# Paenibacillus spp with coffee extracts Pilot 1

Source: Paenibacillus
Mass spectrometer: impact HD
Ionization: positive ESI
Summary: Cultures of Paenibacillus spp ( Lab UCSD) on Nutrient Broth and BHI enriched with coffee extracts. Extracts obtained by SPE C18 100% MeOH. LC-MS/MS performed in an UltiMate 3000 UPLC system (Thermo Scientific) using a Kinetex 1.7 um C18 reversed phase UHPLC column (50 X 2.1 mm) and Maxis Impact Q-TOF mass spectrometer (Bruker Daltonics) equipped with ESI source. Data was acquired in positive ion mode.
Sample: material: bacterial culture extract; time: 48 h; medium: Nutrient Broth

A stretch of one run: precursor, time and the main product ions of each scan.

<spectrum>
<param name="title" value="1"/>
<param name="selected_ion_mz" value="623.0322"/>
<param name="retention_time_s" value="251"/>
<m_z>331.944 393.964 413.970 415.967 455.983 475.990 477.986 540.004 558.015 623.031</m_z>
<rel_int>12 24 16 14 22 21 39 100 34 74</rel_int>
</spectrum>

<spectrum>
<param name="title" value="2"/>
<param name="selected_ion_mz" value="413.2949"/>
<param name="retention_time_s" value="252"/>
<m_z>82.033 110.044 142.062 143.066 144.077 241.139 254.197 255.201 301.164 413.295</m_z>
<rel_int>5 5 96 8 11 26 100 19 5 9</rel_int>
</spectrum>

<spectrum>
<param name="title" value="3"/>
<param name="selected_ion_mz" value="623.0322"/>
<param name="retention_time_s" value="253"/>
<m_z>331.944 393.964 413.972 415.967 455.983 475.989 477.986 540.003 558.015 623.032</m_z>
<rel_int>14 28 17 15 22 24 37 100 36 70</rel_int>
</spectrum>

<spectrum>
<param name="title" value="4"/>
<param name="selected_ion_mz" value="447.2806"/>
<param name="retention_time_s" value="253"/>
<m_z>110.045 129.076 142.062 143.066 144.078 254.197 255.201 275.126 276.129 447.280</m_z>
<rel_int>5 4 78 9 4 100 21 18 4 7</rel_int>
</spectrum>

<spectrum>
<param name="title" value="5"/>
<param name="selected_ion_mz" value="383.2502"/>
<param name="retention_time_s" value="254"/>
<m_z>70.031 84.049 110.044 120.052 127.061 129.076 157.078 301.157 381.235 383.250</m_z>
<rel_int>14 12 52 12 10 21 12 11 100 79</rel_int>
</spectrum>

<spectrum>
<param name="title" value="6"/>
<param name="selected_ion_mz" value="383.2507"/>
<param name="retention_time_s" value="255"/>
<m_z>70.031 110.044 120.055 129.076 138.043 155.060 156.054 301.159 381.235 383.249</m_z>
<rel_int>14 55 13 24 11 11 12 17 100 88</rel_int>
</spectrum>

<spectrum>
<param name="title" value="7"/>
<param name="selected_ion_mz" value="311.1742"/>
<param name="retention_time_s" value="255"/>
<m_z>110.042 111.017 153.032 167.039 185.052 186.054 191.087 209.099 237.097 266.113</m_z>
<rel_int>9 11 26 20 40 10 21 100 13 17</rel_int>
</spectrum>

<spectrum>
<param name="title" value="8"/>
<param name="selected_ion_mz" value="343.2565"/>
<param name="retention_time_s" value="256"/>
<m_z>76.973 94.986 95.057 107.058 110.044 117.010 129.011 143.028 323.231 325.248</m_z>
<rel_int>97 100 25 19 37 36 27 23 39 19</rel_int>
</spectrum>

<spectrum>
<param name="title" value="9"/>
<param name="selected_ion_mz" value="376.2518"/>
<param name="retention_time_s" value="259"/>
<m_z>126.029 208.126 209.111 218.111 275.163 292.190 293.175 302.175 303.178 376.251</m_z>
<rel_int>4 7 25 10 15 33 18 39 7 100</rel_int>
</spectrum>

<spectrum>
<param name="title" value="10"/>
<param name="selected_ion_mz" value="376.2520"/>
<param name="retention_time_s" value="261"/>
<m_z>208.127 209.111 210.111 218.112 275.163 292.190 293.175 302.175 303.178 376.251</m_z>
<rel_int>8 28 4 12 16 36 20 41 8 100</rel_int>
</spectrum>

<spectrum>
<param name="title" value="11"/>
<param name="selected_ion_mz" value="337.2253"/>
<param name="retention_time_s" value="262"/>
<m_z>70.031 84.050 98.946 110.044 120.055 129.076 147.089 323.231 335.209 337.225</m_z>
<rel_int>16 16 14 82 16 17 15 38 23 100</rel_int>
</spectrum>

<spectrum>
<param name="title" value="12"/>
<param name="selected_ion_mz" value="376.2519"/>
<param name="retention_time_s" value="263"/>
<m_z>125.045 208.127 209.111 218.113 275.163 292.190 293.175 302.175 303.178 376.251</m_z>
<rel_int>5 7 25 11 16 39 21 43 8 100</rel_int>
</spectrum>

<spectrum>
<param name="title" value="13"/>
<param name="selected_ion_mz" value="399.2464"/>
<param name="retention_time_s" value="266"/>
<m_z>70.031 98.947 110.044 120.054 170.993 323.226 379.306 380.307 397.213 397.315</m_z>
<rel_int>28 31 55 23 24 27 100 24 29 23</rel_int>
</spectrum>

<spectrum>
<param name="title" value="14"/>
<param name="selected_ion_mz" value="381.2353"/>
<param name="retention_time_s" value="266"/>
<m_z>110.043 120.053 136.053 139.062 156.058 252.070 363.234 369.195 379.219 381.236</m_z>
<rel_int>23 13 6 6 7 7 6 10 6 100</rel_int>
</spectrum>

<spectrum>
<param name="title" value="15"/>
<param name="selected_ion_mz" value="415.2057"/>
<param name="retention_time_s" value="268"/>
<m_z>91.024 107.058 119.059 120.062 133.039 135.055 170.993</m_z>
<rel_int>6 12 100 13 3 15 3</rel_int>
</spectrum>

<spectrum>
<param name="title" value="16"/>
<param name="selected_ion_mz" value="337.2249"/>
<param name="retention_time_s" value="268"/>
<m_z>84.049 94.985 95.057 98.946 110.043 129.076 249.167 292.974 323.228 335.209</m_z>
<rel_int>13 14 11 11 47 14 19 14 29 100</rel_int>
</spectrum>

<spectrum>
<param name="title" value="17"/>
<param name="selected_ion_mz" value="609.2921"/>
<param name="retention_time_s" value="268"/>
<m_z>119.059 120.061 135.055 136.058 138.041 173.074 195.069 196.072 369.188 494.192</m_z>
<rel_int>67 10 21 5 8 3 100 13 4 4</rel_int>
</spectrum>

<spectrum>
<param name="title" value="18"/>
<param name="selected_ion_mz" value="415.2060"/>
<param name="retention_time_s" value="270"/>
<m_z>91.024 107.057 117.044 119.059 120.062 129.076 133.040 135.056 136.060</m_z>
<rel_int>5 13 3 100 11 4 3 15 3</rel_int>
</spectrum>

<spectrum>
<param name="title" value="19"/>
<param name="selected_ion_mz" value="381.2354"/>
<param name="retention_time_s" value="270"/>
<m_z>107.057 110.043 112.054 113.031 120.054 129.078 183.072 234.128 363.222 381.234</m_z>
<rel_int>4 12 4 4 4 9 4 4 5 100</rel_int>
</spectrum>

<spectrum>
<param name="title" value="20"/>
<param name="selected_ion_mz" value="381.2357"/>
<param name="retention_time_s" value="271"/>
<m_z>70.032 84.049 110.045 120.055 129.076 136.053 152.983 155.059 231.107 381.235</m_z>
<rel_int>10 4 8 9 6 6 4 5 8 100</rel_int>
</spectrum>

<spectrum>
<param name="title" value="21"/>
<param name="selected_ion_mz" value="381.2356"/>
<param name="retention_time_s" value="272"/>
<m_z>70.032 84.050 91.024 110.044 120.054 129.076 151.101 169.081 379.225 381.235</m_z>
<rel_int>5 4 4 12 9 5 7 4 4 100</rel_int>
</spectrum>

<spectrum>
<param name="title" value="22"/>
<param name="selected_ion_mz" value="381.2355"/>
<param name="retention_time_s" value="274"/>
<m_z>84.050 94.986 110.045 120.053 129.076 195.066 275.135 363.221 379.234 381.237</m_z>
<rel_int>15 6 21 6 8 7 7 7 7 100</rel_int>
</spectrum>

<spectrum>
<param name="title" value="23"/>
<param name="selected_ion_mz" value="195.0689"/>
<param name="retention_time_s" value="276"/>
<m_z>83.029 107.032 108.039 110.044 123.017 135.067 138.042 151.099 193.152 195.068</m_z>
<rel_int>7 44 10 23 15 8 100 24 8 23</rel_int>
</spectrum>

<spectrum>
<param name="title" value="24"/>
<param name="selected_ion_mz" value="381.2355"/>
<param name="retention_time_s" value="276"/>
<m_z>86.066 110.044 129.076 136.051 155.064 275.138 292.972 319.231 363.223 381.235</m_z>
<rel_int>5 8 5 5 5 6 5 6 7 100</rel_int>
</spectrum>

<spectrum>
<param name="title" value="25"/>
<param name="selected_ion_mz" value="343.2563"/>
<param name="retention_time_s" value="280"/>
<m_z>76.973 94.986 95.056 129.012 143.029 147.023 157.045 159.025 323.229 341.241</m_z>
<rel_int>63 100 25 28 58 25 35 23 61 36</rel_int>
</spectrum>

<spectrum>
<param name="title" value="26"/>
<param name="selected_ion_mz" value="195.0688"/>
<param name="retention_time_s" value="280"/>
<m_z>107.032 108.040 110.044 123.016 135.066 138.042 150.092 151.100 193.150 195.069</m_z>
<rel_int>24 30 33 21 12 100 13 27 13 21</rel_int>
</spectrum>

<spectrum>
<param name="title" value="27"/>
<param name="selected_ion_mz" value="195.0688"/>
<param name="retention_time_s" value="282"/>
<m_z>83.030 107.033 108.040 110.044 123.017 135.068 138.042 150.092 151.100 195.068</m_z>
<rel_int>8 9 17 29 16 6 100 8 14 24</rel_int>
</spectrum>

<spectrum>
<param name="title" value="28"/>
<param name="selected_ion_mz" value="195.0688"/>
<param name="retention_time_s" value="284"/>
<m_z>83.029 107.032 108.040 110.044 123.017 138.042 150.092 151.100 193.151 195.068</m_z>
<rel_int>8 4 11 25 16 100 5 11 6 21</rel_int>
</spectrum>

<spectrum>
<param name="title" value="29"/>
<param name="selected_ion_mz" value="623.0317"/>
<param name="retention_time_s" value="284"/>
<m_z>331.943 393.964 413.971 415.966 455.983 475.990 477.985 540.004 558.015 623.031</m_z>
<rel_int>12 23 16 14 20 20 40 100 32 76</rel_int>
</spectrum>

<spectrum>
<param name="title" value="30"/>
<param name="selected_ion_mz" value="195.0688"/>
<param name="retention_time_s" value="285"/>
<m_z>83.029 108.039 109.011 110.044 123.017 138.042 150.093 151.100 154.050 195.068</m_z>
<rel_int>9 8 4 34 16 100 6 9 4 27</rel_int>
</spectrum>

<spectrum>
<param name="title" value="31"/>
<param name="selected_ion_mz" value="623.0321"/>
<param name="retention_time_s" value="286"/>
<m_z>331.944 393.964 413.971 415.967 455.983 475.990 477.986 540.004 558.014 623.031</m_z>
<rel_int>13 26 15 15 22 24 39 100 35 68</rel_int>
</spectrum>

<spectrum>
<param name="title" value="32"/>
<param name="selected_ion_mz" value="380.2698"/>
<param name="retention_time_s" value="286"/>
<m_z>84.049 110.041 155.060 195.067 234.944 320.244 321.248 355.209 363.227 380.271</m_z>
<rel_int>15 9 7 8 7 90 14 8 7 100</rel_int>
</spectrum>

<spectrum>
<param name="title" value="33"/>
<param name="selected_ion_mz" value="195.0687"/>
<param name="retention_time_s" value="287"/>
<m_z>83.029 98.030 108.040 109.011 110.043 123.016 138.042 139.045 154.050 195.068</m_z>
<rel_int>16 4 4 9 36 21 100 4 6 25</rel_int>
</spectrum>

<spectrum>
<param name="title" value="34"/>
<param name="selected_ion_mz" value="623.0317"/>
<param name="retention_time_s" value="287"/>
<m_z>331.944 393.963 413.970 415.967 455.983 475.989 477.986 540.004 558.016 623.031</m_z>
<rel_int>14 24 16 13 21 23 37 100 33 73</rel_int>
</spectrum>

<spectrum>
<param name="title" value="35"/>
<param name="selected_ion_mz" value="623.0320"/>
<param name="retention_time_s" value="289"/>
<m_z>331.944 393.964 413.971 415.966 455.983 475.989 477.985 540.004 558.015 623.031</m_z>
<rel_int>14 27 16 13 20 24 37 100 33 67</rel_int>
</spectrum>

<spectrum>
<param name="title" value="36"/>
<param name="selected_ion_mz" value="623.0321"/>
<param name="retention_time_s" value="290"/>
<m_z>331.944 393.964 413.971 415.966 455.983 475.990 477.985 540.004 558.015 623.031</m_z>
<rel_int>15 26 18 14 21 26 39 100 34 66</rel_int>
</spectrum>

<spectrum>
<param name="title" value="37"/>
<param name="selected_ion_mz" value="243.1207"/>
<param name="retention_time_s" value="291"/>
<m_z>98.034 98.946 116.959 120.054 134.971 152.982 154.051 168.962 186.977 243.123</m_z>
<rel_int>7 100 39 26 62 20 22 13 14 7</rel_int>
</spectrum>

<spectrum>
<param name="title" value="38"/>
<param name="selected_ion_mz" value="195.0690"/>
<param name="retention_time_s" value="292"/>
<m_z>69.011 83.029 98.032 109.013 110.044 123.017 138.042 139.043 154.049 195.068</m_z>
<rel_int>3 6 4 4 26 16 100 3 4 24</rel_int>
</spectrum>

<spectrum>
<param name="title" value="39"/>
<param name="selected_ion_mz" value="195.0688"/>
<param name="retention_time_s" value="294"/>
<m_z>83.029 98.030 109.011 110.044 123.017 138.042 139.045 195.069</m_z>
<rel_int>6 3 4 33 14 100 4 24</rel_int>
</spectrum>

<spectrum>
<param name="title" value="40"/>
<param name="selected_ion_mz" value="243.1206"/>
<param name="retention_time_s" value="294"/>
<m_z>70.032 98.946 116.941 116.959 120.055 134.970 152.985 154.054 168.962 186.975</m_z>
<rel_int>14 100 11 41 20 51 23 11 10 11</rel_int>
</spectrum>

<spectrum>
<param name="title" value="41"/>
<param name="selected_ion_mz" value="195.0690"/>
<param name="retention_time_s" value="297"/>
<m_z>69.011 70.032 83.029 110.044 123.017 138.042 139.045 154.051 195.069</m_z>
<rel_int>3 3 6 32 16 100 3 4 25</rel_int>
</spectrum>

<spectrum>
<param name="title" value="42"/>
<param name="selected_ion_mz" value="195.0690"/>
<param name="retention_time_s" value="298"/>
<m_z>83.029 98.031 109.012 110.044 123.016 138.042 154.051 195.069</m_z>
<rel_int>8 3 4 34 20 100 4 26</rel_int>
</spectrum>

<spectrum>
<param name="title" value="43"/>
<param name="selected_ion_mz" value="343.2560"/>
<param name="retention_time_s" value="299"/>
<m_z>76.973 81.037 94.986 95.057 117.008 143.028 157.046 183.064 323.230 341.242</m_z>
<rel_int>51 30 48 27 20 59 47 42 100 32</rel_int>
</spectrum>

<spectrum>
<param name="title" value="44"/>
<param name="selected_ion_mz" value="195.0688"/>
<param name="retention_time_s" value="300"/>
<m_z>83.029 109.012 110.043 123.017 138.042 139.045 154.050 195.068</m_z>
<rel_int>7 4 23 12 100 4 4 22</rel_int>
</spectrum>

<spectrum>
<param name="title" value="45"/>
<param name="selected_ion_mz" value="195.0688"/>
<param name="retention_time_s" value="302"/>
<m_z>83.030 109.012 110.043 123.016 138.042 139.045 154.051 195.069</m_z>
<rel_int>8 5 28 15 100 4 5 25</rel_int>
</spectrum>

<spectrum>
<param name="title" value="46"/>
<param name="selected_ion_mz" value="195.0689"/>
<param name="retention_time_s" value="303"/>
<m_z>83.029 98.031 109.011 110.044 123.017 138.042 154.051 195.069</m_z>
<rel_int>7 5 3 31 20 100 6 25</rel_int>
</spectrum>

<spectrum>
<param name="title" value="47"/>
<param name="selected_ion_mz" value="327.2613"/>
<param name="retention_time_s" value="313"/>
<m_z>76.973 94.986 95.056 113.000 117.010 131.027 141.050 309.248 317.240 327.261</m_z>
<rel_int>97 100 11 13 21 11 9 14 8 33</rel_int>
</spectrum>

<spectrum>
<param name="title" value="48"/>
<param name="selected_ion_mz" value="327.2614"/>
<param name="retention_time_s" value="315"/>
<m_z>76.973 94.986 109.075 112.999 117.009 121.004 131.027 145.046 299.230 327.259</m_z>
<rel_int>100 96 7 22 22 8 8 8 7 25</rel_int>
</spectrum>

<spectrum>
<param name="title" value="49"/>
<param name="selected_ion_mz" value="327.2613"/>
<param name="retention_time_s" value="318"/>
<m_z>76.973 94.986 109.074 112.999 117.010 121.004 131.028 170.994 309.249 327.260</m_z>
<rel_int>75 100 8 13 19 8 8 8 15 27</rel_int>
</spectrum>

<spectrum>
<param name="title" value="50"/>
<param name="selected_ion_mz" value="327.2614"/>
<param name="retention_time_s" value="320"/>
<m_z>76.973 94.986 95.056 109.004 113.001 117.010 121.005 131.027 309.246 327.262</m_z>
<rel_int>95 100 11 11 9 13 14 11 9 23</rel_int>
</spectrum>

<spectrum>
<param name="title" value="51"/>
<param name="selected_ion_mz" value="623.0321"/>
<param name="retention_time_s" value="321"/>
<m_z>331.943 393.964 413.971 415.966 455.983 475.989 477.985 540.004 558.015 623.032</m_z>
<rel_int>14 24 17 14 19 23 37 100 32 70</rel_int>
</spectrum>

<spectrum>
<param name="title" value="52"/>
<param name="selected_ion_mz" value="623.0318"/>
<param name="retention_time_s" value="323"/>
<m_z>331.944 393.963 413.970 415.966 455.982 475.990 477.985 540.003 558.015 623.032</m_z>
<rel_int>11 25 16 14 20 20 37 100 33 74</rel_int>
</spectrum>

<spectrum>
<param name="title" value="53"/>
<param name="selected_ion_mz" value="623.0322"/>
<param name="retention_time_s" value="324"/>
<m_z>331.943 393.964 413.971 415.967 455.984 475.990 477.985 540.004 558.015 623.032</m_z>
<rel_int>13 23 16 13 20 25 39 100 32 68</rel_int>
</spectrum>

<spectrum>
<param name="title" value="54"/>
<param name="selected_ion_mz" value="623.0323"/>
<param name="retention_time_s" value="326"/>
<m_z>331.944 393.964 413.970 415.966 455.983 475.991 477.986 540.004 558.017 623.031</m_z>
<rel_int>16 26 16 16 22 26 39 100 34 69</rel_int>
</spectrum>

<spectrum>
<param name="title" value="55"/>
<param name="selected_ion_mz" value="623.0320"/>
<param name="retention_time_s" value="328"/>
<m_z>331.944 393.964 413.971 415.966 455.983 475.990 477.985 540.003 558.014 623.032</m_z>
<rel_int>16 27 15 15 21 22 39 100 34 69</rel_int>
</spectrum>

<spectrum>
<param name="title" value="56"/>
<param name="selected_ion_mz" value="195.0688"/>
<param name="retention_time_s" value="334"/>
<m_z>83.029 98.032 109.012 110.043 123.017 138.042 154.050 195.069</m_z>
<rel_int>9 3 6 28 21 100 4 24</rel_int>
</spectrum>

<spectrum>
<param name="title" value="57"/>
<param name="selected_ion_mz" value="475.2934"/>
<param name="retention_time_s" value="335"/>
<m_z>170.992 251.033 252.037 307.099 308.102 325.107 363.163 364.168 365.174 419.225</m_z>
<rel_int>5 100 15 99 21 5 62 19 4 5</rel_int>
</spectrum>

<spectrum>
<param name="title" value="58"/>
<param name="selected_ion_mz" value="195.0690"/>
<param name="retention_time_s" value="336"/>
<m_z>69.012 83.030 109.012 110.043 123.017 138.042 139.045 195.069</m_z>
<rel_int>3 5 5 30 18 100 3 29</rel_int>
</spectrum>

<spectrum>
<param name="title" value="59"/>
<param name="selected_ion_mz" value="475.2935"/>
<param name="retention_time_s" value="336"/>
<m_z>251.032 252.036 269.044 307.098 308.102 325.105 363.164 364.167</m_z>
<rel_int>100 15 4 75 18 3 60 17</rel_int>
</spectrum>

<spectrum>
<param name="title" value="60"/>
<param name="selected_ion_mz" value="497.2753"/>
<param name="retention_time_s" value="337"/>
<m_z>186.978 195.069 211.126 251.137 327.263 385.141 441.209 442.215 495.242 497.275</m_z>
<rel_int>3 3 3 4 4 4 43 15 4 100</rel_int>
</spectrum>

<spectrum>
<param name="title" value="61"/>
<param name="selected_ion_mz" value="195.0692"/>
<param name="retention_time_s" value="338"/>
<m_z>70.032 83.029 98.032 109.012 110.044 123.016 138.042 154.052 195.068</m_z>
<rel_int>4 6 4 6 22 16 100 5 30</rel_int>
</spectrum>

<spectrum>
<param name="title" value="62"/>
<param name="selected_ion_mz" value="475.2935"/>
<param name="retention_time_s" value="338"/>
<m_z>251.032 252.035 269.043 307.098 308.103 325.105 363.164 364.167 419.229</m_z>
<rel_int>100 17 4 90 18 4 65 17 5</rel_int>
</spectrum>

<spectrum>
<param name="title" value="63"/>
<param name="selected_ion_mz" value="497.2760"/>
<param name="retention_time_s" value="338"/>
<m_z>170.990 195.067 235.038 345.225 385.146 441.211 442.216 494.310 495.352 497.276</m_z>
<rel_int>2 2 2 2 5 34 13 1 2 100</rel_int>
</spectrum>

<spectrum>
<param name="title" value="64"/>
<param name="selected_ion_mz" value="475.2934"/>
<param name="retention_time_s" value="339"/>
<m_z>251.032 252.037 269.044 307.098 308.102 363.163 364.166 419.229</m_z>
<rel_int>100 18 7 84 20 62 18 4</rel_int>
</spectrum>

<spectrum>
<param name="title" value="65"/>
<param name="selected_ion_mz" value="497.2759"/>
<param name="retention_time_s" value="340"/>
<m_z>155.057 195.071 235.035 309.113 364.173 385.146 441.212 442.215 495.342 497.276</m_z>
<rel_int>3 5 2 2 1 4 36 12 2 100</rel_int>
</spectrum>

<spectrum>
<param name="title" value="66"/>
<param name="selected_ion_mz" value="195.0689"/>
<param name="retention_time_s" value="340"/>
<m_z>69.012 83.029 98.030 109.011 110.044 123.016 138.042 139.046 154.051 195.069</m_z>
<rel_int>3 6 3 3 23 16 100 4 4 22</rel_int>
</spectrum>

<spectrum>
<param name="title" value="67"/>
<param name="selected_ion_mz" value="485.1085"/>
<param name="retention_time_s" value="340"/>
<m_z>104.963 136.985 170.993 225.055 226.030 227.027 299.050 301.047 302.045 485.108</m_z>
<rel_int>5 4 12 4 7 7 9 5 4 100</rel_int>
</spectrum>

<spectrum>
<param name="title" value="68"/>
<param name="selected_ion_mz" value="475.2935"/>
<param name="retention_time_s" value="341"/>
<m_z>225.026 251.032 252.036 299.051 307.098 308.101 325.111 363.164 364.168</m_z>
<rel_int>4 100 15 7 81 15 4 60 16</rel_int>
</spectrum>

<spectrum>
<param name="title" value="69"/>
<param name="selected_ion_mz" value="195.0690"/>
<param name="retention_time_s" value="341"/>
<m_z>83.028 98.032 109.011 110.043 123.016 138.042 139.044 154.051 195.069</m_z>
<rel_int>8 5 6 26 21 100 4 5 24</rel_int>
</spectrum>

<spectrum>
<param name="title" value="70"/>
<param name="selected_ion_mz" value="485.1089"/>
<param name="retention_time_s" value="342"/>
<m_z>104.965 140.044 155.059 170.994 186.976 225.037 226.023 227.026 301.048 485.108</m_z>
<rel_int>4 5 4 6 8 8 5 5 13 100</rel_int>
</spectrum>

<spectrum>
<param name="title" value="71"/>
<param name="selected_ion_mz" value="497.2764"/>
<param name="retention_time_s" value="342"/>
<m_z>195.067 212.989 277.102 345.235 385.145 436.228 441.211 442.213 497.275</m_z>
<rel_int>8 3 4 3 6 3 38 10 100</rel_int>
</spectrum>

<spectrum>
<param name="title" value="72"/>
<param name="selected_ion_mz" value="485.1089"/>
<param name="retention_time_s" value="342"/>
<m_z>104.964 136.985 170.993 223.050 225.026 226.028 227.024 301.052 469.330 485.108</m_z>
<rel_int>6 5 8 4 11 5 12 12 5 100</rel_int>
</spectrum>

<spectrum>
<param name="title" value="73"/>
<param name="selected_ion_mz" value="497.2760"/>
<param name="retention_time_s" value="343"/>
<m_z>170.995 186.974 195.068 368.778 441.208 442.217 495.296 497.275</m_z>
<rel_int>9 7 16 5 40 10 5 100</rel_int>
</spectrum>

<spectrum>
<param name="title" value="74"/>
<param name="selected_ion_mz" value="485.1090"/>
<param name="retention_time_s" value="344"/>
<m_z>104.966 170.992 195.070 223.045 225.030 227.025 266.272 301.043 483.304 485.106</m_z>
<rel_int>7 22 7 7 6 6 6 9 7 100</rel_int>
</spectrum>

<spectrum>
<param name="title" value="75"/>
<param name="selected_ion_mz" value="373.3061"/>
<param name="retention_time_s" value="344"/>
<m_z>76.974 102.993 117.047 121.006 123.055 285.000 299.052 313.281 326.334 373.306</m_z>
<rel_int>12 15 15 13 9 12 12 15 22 100</rel_int>
</spectrum>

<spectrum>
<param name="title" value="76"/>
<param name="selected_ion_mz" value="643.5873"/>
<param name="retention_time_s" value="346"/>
<m_z>136.985 152.981 154.996 170.993 171.993 391.296 392.301 640.560 641.559 643.592</m_z>
<rel_int>22 33 25 100 19 29 13 26 17 15</rel_int>
</spectrum>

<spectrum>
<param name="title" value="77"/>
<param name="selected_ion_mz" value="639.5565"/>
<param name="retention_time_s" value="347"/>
<m_z>136.984 152.980 154.996 170.993 171.993 389.283 391.298 407.294 637.131 639.556</m_z>
<rel_int>27 38 33 100 16 9 24 16 6 51</rel_int>
</spectrum>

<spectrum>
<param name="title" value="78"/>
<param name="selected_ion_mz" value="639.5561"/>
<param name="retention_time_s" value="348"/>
<m_z>120.987 136.985 152.981 154.998 170.993 171.994 389.282 391.299 407.292 639.556</m_z>
<rel_int>6 19 22 19 100 7 6 25 15 50</rel_int>
</spectrum>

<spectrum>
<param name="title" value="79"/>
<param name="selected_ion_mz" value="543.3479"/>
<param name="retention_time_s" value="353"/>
<m_z>283.249 287.098 289.098 311.283 399.227 455.291 499.277 541.304 541.340 543.349</m_z>
<rel_int>37 100 21 31 32 25 21 26 30 28</rel_int>
</spectrum>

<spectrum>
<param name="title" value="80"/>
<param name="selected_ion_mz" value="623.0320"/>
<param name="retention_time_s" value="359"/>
<m_z>331.944 393.965 413.971 415.968 455.983 475.990 477.985 540.004 558.016 623.032</m_z>
<rel_int>15 31 15 16 21 28 39 100 36 71</rel_int>
</spectrum>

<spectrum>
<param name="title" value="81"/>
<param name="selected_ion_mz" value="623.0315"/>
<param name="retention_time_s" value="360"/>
<m_z>331.944 393.964 413.972 415.966 455.984 475.989 477.986 540.004 558.015 623.032</m_z>
<rel_int>14 25 15 14 22 24 41 100 33 66</rel_int>
</spectrum>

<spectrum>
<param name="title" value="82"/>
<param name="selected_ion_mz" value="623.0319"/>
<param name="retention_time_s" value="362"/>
<m_z>331.942 393.963 413.970 415.967 455.983 475.989 477.985 540.004 558.014 623.032</m_z>
<rel_int>18 24 16 18 21 25 42 100 33 72</rel_int>
</spectrum>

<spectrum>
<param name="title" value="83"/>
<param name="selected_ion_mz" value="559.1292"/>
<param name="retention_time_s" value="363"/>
<m_z>223.048 227.021 284.998 287.102 300.052 301.048 356.065 357.061 557.413 559.130</m_z>
<rel_int>4 3 3 3 3 5 5 10 3 100</rel_int>
</spectrum>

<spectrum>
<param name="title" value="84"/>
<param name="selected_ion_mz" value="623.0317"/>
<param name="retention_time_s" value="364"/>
<m_z>331.943 393.964 413.971 415.967 455.984 475.989 477.985 540.003 558.014 623.032</m_z>
<rel_int>17 28 16 15 20 27 39 100 31 69</rel_int>
</spectrum>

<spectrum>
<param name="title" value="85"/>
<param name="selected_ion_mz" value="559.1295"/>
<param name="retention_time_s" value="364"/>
<m_z>223.048 224.047 225.028 286.996 287.098 299.050 301.048 357.059 557.409 559.129</m_z>
<rel_int>2 3 5 5 2 4 5 6 3 100</rel_int>
</spectrum>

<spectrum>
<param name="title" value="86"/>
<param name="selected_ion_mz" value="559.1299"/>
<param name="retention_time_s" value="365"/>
<m_z>223.048 225.030 225.043 227.024 286.997 299.049 301.049 357.059 358.060 559.130</m_z>
<rel_int>3 4 4 2 5 4 5 5 2 100</rel_int>
</spectrum>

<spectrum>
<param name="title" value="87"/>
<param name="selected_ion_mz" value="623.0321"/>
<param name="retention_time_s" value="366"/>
<m_z>331.945 393.964 413.970 415.968 455.983 475.990 477.985 540.004 558.014 623.031</m_z>
<rel_int>13 30 16 13 20 27 38 100 34 69</rel_int>
</spectrum>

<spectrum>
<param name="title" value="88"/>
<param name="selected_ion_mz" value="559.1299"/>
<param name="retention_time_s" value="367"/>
<m_z>223.048 225.031 227.026 284.998 286.996 299.051 300.052 301.047 357.059 559.130</m_z>
<rel_int>5 6 4 5 4 4 4 8 9 100</rel_int>
</spectrum>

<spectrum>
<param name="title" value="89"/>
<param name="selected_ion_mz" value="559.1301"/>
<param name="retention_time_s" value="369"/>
<m_z>223.047 225.028 227.024 284.997 286.998 299.051 301.047 356.060 357.061 559.129</m_z>
<rel_int>5 6 5 3 3 3 7 3 5 100</rel_int>
</spectrum>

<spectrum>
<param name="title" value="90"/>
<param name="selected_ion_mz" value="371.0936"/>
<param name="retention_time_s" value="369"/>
<m_z>91.028 167.034 266.987 268.964 283.019 284.997 285.997 286.996 299.051 303.007</m_z>
<rel_int>19 22 45 45 17 100 16 20 66 20</rel_int>
</spectrum>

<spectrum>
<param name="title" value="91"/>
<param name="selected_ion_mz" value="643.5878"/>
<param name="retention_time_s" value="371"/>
<m_z>120.988 136.984 152.981 154.997 170.993 391.299 392.301 641.433 641.939 643.586</m_z>
<rel_int>21 24 45 21 100 49 23 32 24 14</rel_int>
</spectrum>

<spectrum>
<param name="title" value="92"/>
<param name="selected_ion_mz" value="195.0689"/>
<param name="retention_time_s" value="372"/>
<m_z>83.029 109.013 110.043 123.017 138.042 139.045 154.050 195.069</m_z>
<rel_int>9 3 21 21 100 4 6 24</rel_int>
</spectrum>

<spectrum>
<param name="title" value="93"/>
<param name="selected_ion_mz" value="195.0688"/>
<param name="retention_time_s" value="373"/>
<m_z>83.029 98.030 109.012 110.043 123.016 138.042 154.052 195.069</m_z>
<rel_int>13 7 5 33 32 100 5 23</rel_int>
</spectrum>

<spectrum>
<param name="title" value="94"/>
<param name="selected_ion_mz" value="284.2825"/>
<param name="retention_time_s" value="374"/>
<m_z>81.039 83.054 88.045 102.062 107.058 116.079 200.180 284.282</m_z>
<rel_int>5 5 13 10 8 9 5 100</rel_int>
</spectrum>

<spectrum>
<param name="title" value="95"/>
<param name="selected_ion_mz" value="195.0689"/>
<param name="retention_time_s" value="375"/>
<m_z>83.029 98.033 109.012 110.043 111.029 123.018 124.086 138.041 154.051 195.068</m_z>
<rel_int>6 4 6 34 7 20 5 100 7 24</rel_int>
</spectrum>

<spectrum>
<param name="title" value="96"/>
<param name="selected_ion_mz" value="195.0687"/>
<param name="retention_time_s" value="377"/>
<m_z>83.028 97.011 98.034 109.011 110.043 123.017 138.042 139.046 154.049 195.069</m_z>
<rel_int>8 3 5 11 35 12 100 6 8 25</rel_int>
</spectrum>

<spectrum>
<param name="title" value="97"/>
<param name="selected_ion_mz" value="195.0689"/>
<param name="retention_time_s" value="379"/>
<m_z>69.010 83.030 97.011 98.031 109.013 110.044 123.016 138.042 139.047 195.070</m_z>
<rel_int>3 8 3 4 4 18 20 100 6 22</rel_int>
</spectrum>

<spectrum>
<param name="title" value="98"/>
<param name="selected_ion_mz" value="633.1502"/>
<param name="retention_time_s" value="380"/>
<m_z>225.032 286.002 299.051 301.047 304.251 357.061 361.014 630.442 631.479 633.151</m_z>
<rel_int>4 3 3 5 4 5 3 4 23 100</rel_int>
</spectrum>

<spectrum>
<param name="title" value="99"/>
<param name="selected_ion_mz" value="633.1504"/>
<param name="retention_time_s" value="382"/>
<m_z>223.044 284.997 301.050 304.251 356.062 357.066 359.059 361.020 631.475 633.149</m_z>
<rel_int>5 6 3 3 4 6 3 3 21 100</rel_int>
</spectrum>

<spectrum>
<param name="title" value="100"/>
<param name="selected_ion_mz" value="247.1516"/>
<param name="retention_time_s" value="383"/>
<m_z>107.031 120.054 124.061 148.064 154.049 165.093</m_z>
<rel_int>10 6 100 19 7 5</rel_int>
</spectrum>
